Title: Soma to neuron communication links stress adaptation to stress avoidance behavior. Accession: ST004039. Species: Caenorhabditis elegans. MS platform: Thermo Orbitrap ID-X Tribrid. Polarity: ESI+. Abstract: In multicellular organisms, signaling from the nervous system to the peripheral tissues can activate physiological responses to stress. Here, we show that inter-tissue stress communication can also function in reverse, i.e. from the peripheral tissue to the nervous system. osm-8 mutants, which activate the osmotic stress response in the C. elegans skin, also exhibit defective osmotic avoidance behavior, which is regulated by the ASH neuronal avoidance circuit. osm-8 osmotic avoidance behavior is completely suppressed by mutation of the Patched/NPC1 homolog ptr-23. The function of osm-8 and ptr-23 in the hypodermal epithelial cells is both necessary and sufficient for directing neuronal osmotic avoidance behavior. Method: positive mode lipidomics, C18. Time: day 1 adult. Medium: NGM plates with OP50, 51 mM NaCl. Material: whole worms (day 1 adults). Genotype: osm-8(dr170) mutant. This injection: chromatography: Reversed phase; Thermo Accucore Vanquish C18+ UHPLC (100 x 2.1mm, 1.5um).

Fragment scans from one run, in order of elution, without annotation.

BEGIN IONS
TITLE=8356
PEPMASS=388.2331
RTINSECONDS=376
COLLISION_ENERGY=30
59.060 24
84.793 16
88.112 100
136.340 16
169.086 25
189.383 15
END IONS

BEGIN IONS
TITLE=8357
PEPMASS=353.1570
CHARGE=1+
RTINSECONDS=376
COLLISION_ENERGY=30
123.117 34
193.085 41
209.079 63
265.142 40
353.158 100
END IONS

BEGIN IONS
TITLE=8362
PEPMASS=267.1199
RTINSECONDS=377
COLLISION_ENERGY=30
96.863 44
109.065 60
109.101 57
123.081 95
168.934 48
267.119 100
END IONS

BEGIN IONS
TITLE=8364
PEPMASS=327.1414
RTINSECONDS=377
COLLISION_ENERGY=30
59.060 100
135.385 81
193.434 83
271.563 86
END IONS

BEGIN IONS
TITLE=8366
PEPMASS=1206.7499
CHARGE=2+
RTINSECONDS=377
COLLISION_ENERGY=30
166.159 42
202.107 32
216.123 100
285.181 41
298.201 53
499.301 24
581.379 21
1100.190 19
1206.755 78
1208.260 22
END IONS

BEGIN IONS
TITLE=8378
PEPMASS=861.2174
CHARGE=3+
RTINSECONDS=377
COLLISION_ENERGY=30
184.074 36
184.170 31
202.108 27
216.124 26
284.186 24
285.180 24
426.274 17
476.320 19
533.333 21
861.224 100
END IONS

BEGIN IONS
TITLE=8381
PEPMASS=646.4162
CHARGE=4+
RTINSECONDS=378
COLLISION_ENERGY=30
183.979 27
202.108 37
225.344 29
377.265 28
414.698 29
593.384 29
646.418 100
686.658 31
1930.608 36
2126.936 44
END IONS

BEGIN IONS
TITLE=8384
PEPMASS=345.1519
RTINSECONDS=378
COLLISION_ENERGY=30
59.060 100
88.112 56
123.041 46
137.861 35
197.077 36
258.227 34
END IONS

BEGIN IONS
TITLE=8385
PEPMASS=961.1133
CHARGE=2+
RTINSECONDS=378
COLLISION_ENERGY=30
166.159 24
367.259 8
942.125 31
942.625 100
943.126 63
943.630 19
1701.123 6
1718.098 7
1719.078 12
1720.103 7
END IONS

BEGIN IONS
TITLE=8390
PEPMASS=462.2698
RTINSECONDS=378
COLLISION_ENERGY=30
58.072 27
59.060 43
88.112 100
102.128 75
171.844 28
340.141 31
356.200 27
END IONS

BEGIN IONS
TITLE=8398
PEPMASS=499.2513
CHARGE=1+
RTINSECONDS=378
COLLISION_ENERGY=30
59.060 100
88.112 41
159.841 41
176.178 39
END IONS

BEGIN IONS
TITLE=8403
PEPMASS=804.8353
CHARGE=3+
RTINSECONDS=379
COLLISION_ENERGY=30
184.073 100
202.107 21
216.123 34
285.183 17
298.201 16
485.286 12
533.329 13
733.797 16
734.128 13
804.844 29
END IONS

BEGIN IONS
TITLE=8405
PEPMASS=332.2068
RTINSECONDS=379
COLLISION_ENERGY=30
50.433 42
51.195 47
53.092 61
88.112 100
169.086 67
215.047 49
END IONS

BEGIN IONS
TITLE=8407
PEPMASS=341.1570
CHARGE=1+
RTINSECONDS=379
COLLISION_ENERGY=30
97.065 78
123.040 59
123.081 68
209.079 83
341.153 100
END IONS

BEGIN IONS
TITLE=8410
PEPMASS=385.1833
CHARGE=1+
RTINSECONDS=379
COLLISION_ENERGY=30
59.060 57
88.112 91
97.064 63
109.065 75
123.042 100
255.120 90
END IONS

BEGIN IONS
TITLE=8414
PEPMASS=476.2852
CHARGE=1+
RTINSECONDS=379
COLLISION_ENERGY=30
59.060 79
74.096 54
81.116 43
88.112 100
101.075 41
468.914 55
END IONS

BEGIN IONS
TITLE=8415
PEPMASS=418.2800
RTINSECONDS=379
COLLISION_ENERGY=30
74.097 37
87.893 31
88.112 100
102.128 33
221.772 32
END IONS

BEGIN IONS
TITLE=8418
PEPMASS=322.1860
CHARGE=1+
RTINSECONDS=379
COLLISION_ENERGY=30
90.584 84
102.771 78
109.076 84
113.112 88
138.318 100
250.266 80
END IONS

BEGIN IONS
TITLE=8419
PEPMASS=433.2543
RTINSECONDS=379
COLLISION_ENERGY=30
59.060 100
88.112 44
258.182 27
361.197 28
END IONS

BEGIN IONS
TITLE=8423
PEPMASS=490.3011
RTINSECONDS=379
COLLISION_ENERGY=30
59.060 33
86.216 22
88.112 100
326.915 22
END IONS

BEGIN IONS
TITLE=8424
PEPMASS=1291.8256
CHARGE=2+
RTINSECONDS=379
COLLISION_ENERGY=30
177.411 21
184.169 36
191.547 21
202.107 21
424.069 22
512.929 22
733.199 23
1291.817 100
1310.602 24
END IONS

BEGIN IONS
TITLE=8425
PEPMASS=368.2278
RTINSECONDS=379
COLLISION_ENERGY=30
65.954 100
104.049 100
137.060 88
END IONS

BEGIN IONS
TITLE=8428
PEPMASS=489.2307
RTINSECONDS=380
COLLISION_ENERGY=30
52.986 41
59.060 100
88.112 74
195.857 46
225.771 41
400.709 43
END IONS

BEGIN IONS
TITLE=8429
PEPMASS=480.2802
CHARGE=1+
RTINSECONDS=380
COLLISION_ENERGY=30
59.061 66
88.112 100
99.056 64
101.849 66
202.048 62
291.861 56
326.822 63
476.760 62
END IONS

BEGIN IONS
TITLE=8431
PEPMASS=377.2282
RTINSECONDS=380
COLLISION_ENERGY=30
52.999 43
59.060 100
275.112 38
END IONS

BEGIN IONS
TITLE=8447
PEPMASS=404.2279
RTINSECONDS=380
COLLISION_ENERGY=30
59.060 49
88.112 100
97.065 55
179.853 31
END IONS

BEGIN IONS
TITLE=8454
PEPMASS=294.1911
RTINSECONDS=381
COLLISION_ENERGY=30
52.661 93
56.235 92
84.369 83
133.466 90
291.378 100
END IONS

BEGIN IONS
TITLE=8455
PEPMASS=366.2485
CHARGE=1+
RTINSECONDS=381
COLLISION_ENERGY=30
53.264 93
55.492 89
90.421 100
101.858 94
117.329 97
237.093 100
END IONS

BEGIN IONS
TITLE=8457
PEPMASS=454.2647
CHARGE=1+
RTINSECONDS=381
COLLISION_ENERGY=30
60.970 83
73.761 100
85.744 93
111.151 84
145.296 93
179.059 92
END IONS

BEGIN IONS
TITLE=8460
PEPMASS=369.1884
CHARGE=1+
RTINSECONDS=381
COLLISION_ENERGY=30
54.493 94
125.530 84
152.885 100
159.414 95
171.701 93
181.083 99
309.898 94
END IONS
